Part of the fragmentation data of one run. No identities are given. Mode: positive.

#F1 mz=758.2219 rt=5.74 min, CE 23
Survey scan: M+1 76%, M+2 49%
strong (>30%): 184.0732 299.0617 355.0699 359.0280 415.0368 429.0885 503.1074
medium (5-30%): 149.0449 167.0559 221.0844 225.0432 239.0951 281.0511 295.1039 341.0184 369.1219 758.2213
weak (<5%): 285.0107

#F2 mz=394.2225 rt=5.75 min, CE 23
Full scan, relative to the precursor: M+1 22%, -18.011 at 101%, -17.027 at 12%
strong (>30%): 129.1724 192.8367

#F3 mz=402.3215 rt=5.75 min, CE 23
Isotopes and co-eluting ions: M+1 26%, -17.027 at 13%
strong (>30%): 51.0528 127.9434 366.3213 384.3339
medium (5-30%): 55.9693 150.1747 168.1819 173.9594 292.9394

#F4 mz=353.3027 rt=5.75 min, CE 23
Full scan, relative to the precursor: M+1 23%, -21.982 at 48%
strong (>30%): 353.3025

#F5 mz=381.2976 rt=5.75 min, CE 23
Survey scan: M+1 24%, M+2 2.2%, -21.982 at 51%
strong (>30%): 381.2973
medium (5-30%): 381.1674

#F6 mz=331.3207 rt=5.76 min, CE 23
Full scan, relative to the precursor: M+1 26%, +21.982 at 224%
strong (>30%): 84.9857 121.8366 149.1464 282.2613

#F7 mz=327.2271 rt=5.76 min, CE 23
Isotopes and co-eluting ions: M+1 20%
strong (>30%): 327.2270
weak (<5%): 59.9992 110.0352 159.9785 235.1683 261.1797 285.1901

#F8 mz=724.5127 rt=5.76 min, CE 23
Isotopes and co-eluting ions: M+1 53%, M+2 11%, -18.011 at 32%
strong (>30%): 184.0733 692.4849
medium (5-30%): 185.0781 353.7537

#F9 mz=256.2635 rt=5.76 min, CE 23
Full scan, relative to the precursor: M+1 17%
strong (>30%): 256.2632

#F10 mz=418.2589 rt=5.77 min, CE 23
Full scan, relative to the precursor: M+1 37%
strong (>30%): 150.0500 291.1185 368.3690

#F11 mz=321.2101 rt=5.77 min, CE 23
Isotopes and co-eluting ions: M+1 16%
strong (>30%): 321.2096
medium (5-30%): 303.3045
weak (<5%): 50.9876 163.8579

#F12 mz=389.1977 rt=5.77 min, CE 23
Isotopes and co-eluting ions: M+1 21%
strong (>30%): 389.1972
medium (5-30%): 76.0527 139.1301 249.1474

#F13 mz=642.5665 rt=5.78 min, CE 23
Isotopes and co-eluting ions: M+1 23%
strong (>30%): 184.0735 318.7142 453.3929 515.5884 537.9600

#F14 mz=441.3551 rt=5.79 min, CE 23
strong (>30%): 441.3546
weak (<5%): 50.0633 128.8831 253.0037 258.1971 329.7747 379.2999 400.6915

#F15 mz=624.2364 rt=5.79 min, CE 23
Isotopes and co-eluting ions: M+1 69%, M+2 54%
strong (>30%): 184.0733 295.1030
medium (5-30%): 83.0737 239.8483 333.7056 379.0145 395.4815 419.2708

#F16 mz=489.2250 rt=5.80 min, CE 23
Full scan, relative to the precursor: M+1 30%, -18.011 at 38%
strong (>30%): 489.2256
medium (5-30%): 377.1887 433.2513
weak (<5%): 59.0140 98.0323 121.1599 124.0488 191.8679 334.9395 392.9998 431.1696 469.2082

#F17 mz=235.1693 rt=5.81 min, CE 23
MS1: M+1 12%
strong (>30%): 235.1692
weak (<5%): 153.1028

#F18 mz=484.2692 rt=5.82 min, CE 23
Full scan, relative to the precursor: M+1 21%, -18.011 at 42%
strong (>30%): 484.2751
medium (5-30%): 68.0880 151.1852 247.2097 388.4041 462.3846

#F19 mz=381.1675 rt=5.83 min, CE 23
strong (>30%): 381.1673
weak (<5%): 142.1472 233.1487 245.0931 376.2680

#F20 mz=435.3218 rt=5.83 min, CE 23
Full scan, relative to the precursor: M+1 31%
strong (>30%): 59.7782 63.4298 70.2587 79.4214 80.6908 105.4618 177.6243 354.1343

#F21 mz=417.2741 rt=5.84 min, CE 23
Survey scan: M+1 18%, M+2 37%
strong (>30%): 60.6824 71.3621 92.7999 111.7145 130.4297 141.5444 141.7082 145.6322 147.5243 315.6067 323.3393

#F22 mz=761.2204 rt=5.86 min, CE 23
strong (>30%): 184.0732
medium (5-30%): 299.0621 506.1082 742.5390
weak (<5%): 300.0626 301.0587 431.0872 505.1058 743.5403

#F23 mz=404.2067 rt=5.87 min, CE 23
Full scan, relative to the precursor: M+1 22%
strong (>30%): 147.9408 350.8332 404.2072

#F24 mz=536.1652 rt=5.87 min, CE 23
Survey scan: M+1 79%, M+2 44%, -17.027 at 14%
strong (>30%): 281.0516 299.0617 503.1097
medium (5-30%): 125.8417 361.0310

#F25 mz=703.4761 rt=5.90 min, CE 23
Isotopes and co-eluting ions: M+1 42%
strong (>30%): 183.0627 184.0733
medium (5-30%): 127.0583 212.8265 214.0811 506.2925 517.3083 703.4720

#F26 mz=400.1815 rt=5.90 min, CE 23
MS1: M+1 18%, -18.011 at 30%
strong (>30%): 400.1812
weak (<5%): 71.0733 138.9896 260.0978

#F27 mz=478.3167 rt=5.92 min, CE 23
strong (>30%): 83.0984 83.9927 340.2539 355.1309

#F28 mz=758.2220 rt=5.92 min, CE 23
strong (>30%): 184.0732 281.0512 299.0613 355.0697 359.0280 415.0365 429.0882 503.1078
medium (5-30%): 149.0450 167.0558 221.0845 225.0431 239.0950 263.9491 295.1032 341.0179 740.5283 758.2234
weak (<5%): 80.9480 244.9177 278.7910 311.8174 349.9378 362.0751 380.2447 385.1578 428.7365 489.0597 565.6154 610.1495

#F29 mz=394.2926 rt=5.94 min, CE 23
strong (>30%): 109.1458 117.0664 121.0478

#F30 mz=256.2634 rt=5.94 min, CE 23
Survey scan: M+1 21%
strong (>30%): 256.2634

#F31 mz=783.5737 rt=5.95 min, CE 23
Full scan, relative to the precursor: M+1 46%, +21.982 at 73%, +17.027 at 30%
strong (>30%): 184.0731 393.2968
medium (5-30%): 124.9603 140.9963 185.0773 254.2143 358.8497 374.6715 413.2659 419.3524 465.2773 700.0242

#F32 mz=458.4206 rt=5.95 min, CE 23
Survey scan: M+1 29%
strong (>30%): 50.4785 57.1106 59.6585 60.2595 60.8637 61.8054 66.7435 80.2117 90.9768 95.8411 103.7375 116.4839 123.7937 171.5468 279.3704 298.0262 320.5616 329.2431 375.5602

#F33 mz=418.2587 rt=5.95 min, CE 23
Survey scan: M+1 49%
strong (>30%): 137.0756 337.9288 339.0436

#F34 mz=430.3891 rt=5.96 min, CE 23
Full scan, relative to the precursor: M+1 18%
strong (>30%): 360.0282 361.0270
medium (5-30%): 52.0683 54.0348 73.0468 77.9736 321.7200 341.0192 342.0193 359.0287 430.3888

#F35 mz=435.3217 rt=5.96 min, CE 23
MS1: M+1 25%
strong (>30%): 60.0134 68.0108 77.8743 217.9388 404.0198 427.9955

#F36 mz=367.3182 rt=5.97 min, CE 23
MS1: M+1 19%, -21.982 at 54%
strong (>30%): 367.3179

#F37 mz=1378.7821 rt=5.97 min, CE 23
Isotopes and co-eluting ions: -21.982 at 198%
strong (>30%): 1087.6859
medium (5-30%): 1088.6921 1378.7832

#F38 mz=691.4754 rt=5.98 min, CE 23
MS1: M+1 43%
strong (>30%): 183.0628
medium (5-30%): 214.0809 691.4745
weak (<5%): 184.0733

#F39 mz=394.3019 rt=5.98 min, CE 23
strong (>30%): 394.3005
weak (<5%): 119.8544 146.0363 152.8244 154.9551 240.7617

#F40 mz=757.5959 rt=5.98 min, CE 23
strong (>30%): 184.0734 281.0508 299.0619 355.0700 359.0280 415.0373 429.0887 503.1076
medium (5-30%): 80.9479 88.1122 149.0450 167.0553 221.0850 225.0432 239.0948 295.1027 341.0167 394.8354 616.4996
weak (<5%): 433.2594

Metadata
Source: Homo sapiens
Mass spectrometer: Thermo Orbitrap Exploris 240
Study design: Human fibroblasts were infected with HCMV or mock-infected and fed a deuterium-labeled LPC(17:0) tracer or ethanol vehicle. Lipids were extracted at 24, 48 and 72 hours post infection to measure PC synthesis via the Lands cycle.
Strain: HFF-hTERT fibroblasts
Treatment: mock infection
Material: cultured fibroblast cells
Time: 24 hours post infection
Sample: infection status: Uninfected
Study: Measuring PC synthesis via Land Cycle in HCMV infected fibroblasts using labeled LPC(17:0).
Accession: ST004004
